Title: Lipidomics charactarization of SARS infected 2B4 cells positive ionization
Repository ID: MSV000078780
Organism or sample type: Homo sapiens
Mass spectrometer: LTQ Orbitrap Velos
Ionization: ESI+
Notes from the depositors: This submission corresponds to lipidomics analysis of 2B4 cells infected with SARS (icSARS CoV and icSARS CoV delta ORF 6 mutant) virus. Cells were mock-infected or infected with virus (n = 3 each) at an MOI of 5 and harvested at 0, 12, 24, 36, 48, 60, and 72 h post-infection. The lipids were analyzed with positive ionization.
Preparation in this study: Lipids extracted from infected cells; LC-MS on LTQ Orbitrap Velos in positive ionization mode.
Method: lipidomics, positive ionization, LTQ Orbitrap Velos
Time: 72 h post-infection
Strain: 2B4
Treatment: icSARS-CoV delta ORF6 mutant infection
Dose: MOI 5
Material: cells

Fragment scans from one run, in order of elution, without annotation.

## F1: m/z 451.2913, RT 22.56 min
351.2072	85
381.2216	155
395.2184	23
415.3313	999
421.2863	30
433.3031	58
434.3607	21

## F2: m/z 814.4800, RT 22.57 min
184.0197	45
549.3414	164
573.4219	29
627.5877	36
628.6000	48
629.5756	999
630.2474	35
796.5903	83
797.5424	277

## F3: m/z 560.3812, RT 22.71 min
243.2569	59
343.2603	182
413.2288	51
417.2362	234
419.3608	147
487.4546	56
490.5159	160
504.3278	92
514.4650	52
516.4407	60
524.3471	55
525.3993	122
542.4089	446
543.3544	999

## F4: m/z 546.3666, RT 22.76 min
177.0559	128
249.1595	30
278.0695	50
403.2126	42
487.3010	24
490.3694	26
511.4211	38
528.3373	189
529.3926	999
537.6287	21

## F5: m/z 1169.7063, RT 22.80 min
506.5499	26
518.4696	43
536.5566	326
554.6447	25
698.6658	356
716.6693	158
860.7249	216
878.7300	51
1082.7539	29
1134.6968	39
1151.8373	999
1152.8844	30
1169.7056	97

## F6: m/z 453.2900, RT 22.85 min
352.2292	115
353.2043	328
382.2209	228
383.2199	607
397.2105	257
411.1560	219
415.3356	999
416.3273	476
417.3443	174
423.2938	126
434.2995	197
435.3320	617
436.3477	150
453.2865	764

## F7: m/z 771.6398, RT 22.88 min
109.9157	58
133.0853	75
182.1155	52
184.0718	999
185.0749	76
195.0016	148
346.9073	60
400.4865	58
421.6534	57
458.9771	52
556.0200	58
605.8735	50
694.9595	52
762.2682	51

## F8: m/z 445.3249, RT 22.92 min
288.2510	23
345.2164	999
346.2305	38
389.2245	108
415.3106	118
427.2952	194
429.0902	49
445.3279	568

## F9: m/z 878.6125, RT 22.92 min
167.8607	52
183.9815	66
184.0719	999
204.1786	58
216.1463	68
221.9344	54
223.8206	75
283.0175	219
490.9780	73
513.9543	75
519.7368	81
578.5396	67
602.0197	64
722.3806	60

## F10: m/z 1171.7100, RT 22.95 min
469.2613	133
537.6016	98
538.5673	68
617.3261	72
699.5726	112
700.6686	111
703.2695	87
717.6910	67
859.6413	69
862.7249	103
937.3705	84
1085.5199	344
1086.4371	88
1153.7446	999

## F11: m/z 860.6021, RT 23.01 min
95.0848	23
120.9651	26
135.1158	21
184.0719	311
207.9965	49
252.2665	223
264.2665	999
282.2768	81
283.0170	37
518.4886	35
520.5043	42

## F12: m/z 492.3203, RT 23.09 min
210.1469	27
286.1110	42
380.1934	30
404.0460	24
418.3624	27
435.1635	97
436.2039	553
454.3152	87
456.3958	40
457.3736	26
473.4479	24
474.3409	230
475.3008	999
483.4972	134
